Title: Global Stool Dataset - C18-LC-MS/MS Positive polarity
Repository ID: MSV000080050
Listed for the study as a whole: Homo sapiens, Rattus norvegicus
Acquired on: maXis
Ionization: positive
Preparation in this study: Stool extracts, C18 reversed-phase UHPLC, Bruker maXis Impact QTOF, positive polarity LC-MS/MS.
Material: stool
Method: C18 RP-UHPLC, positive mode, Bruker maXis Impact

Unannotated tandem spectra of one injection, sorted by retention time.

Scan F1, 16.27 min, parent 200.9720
94.945 (181)
96.937 (1000)
97.941 (168)
112.931 (115)
113.938 (245)
114.947 (524)
124.942 (132)
132.958 (207)
137.963 (468)
138.965 (146)
141.934 (232)
142.935 (185)
153.983 (97)
155.974 (188)
158.962 (104)
159.949 (147)
172.989 (92)
175.955 (89)

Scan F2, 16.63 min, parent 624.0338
393.969 (36)
413.977 (26)
415.973 (25)
455.989 (25)
475.992 (33)
477.989 (51)
540.005 (139)
558.014 (53)
622.029 (1000)
624.033 (28)

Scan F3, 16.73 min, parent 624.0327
351.960 (22)
393.970 (31)
413.975 (30)
415.971 (21)
455.988 (27)
475.993 (41)
477.988 (59)
540.005 (137)
558.017 (49)
622.030 (1000)
624.032 (38)

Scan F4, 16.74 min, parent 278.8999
145.018 (198)
149.021 (1000)
158.097 (214)
171.101 (133)
179.017 (149)
179.918 (145)
186.128 (198)
191.878 (127)
194.009 (125)
195.896 (141)
200.144 (210)
207.060 (187)
207.102 (137)
208.051 (129)
212.988 (149)
221.058 (145)
234.125 (506)
249.148 (169)

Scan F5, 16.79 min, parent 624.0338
331.952 (30)
393.969 (35)
413.975 (26)
415.972 (24)
455.987 (29)
475.990 (39)
477.988 (67)
540.005 (133)
558.015 (52)
622.029 (1000)
624.031 (31)

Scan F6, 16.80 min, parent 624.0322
331.955 (32)
351.961 (21)
393.970 (31)
415.970 (26)
455.987 (25)
475.992 (31)
477.989 (68)
540.005 (137)
558.015 (57)
622.029 (1000)
624.033 (37)

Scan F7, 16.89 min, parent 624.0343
393.971 (34)
455.986 (35)
475.994 (35)
477.989 (67)
540.006 (150)
558.014 (53)
622.030 (1000)
624.031 (27)

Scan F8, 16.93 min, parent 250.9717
45.925 (114)
88.087 (111)
113.962 (106)
115.960 (1000)
128.968 (107)
132.971 (102)
133.008 (104)
133.970 (312)
143.034 (116)
147.929 (111)
151.982 (119)
156.987 (134)
157.900 (114)
178.992 (109)
179.909 (104)
188.113 (119)
189.022 (109)
229.992 (107)

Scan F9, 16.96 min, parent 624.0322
331.954 (24)
393.969 (35)
413.976 (25)
415.971 (26)
455.987 (39)
475.993 (37)
477.988 (51)
540.006 (134)
541.008 (21)
558.015 (41)
622.028 (1000)
624.032 (25)

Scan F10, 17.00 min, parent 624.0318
331.953 (28)
393.969 (42)
413.976 (26)
455.987 (24)
475.993 (37)
477.989 (53)
540.005 (148)
558.015 (40)
622.029 (1000)
624.035 (29)
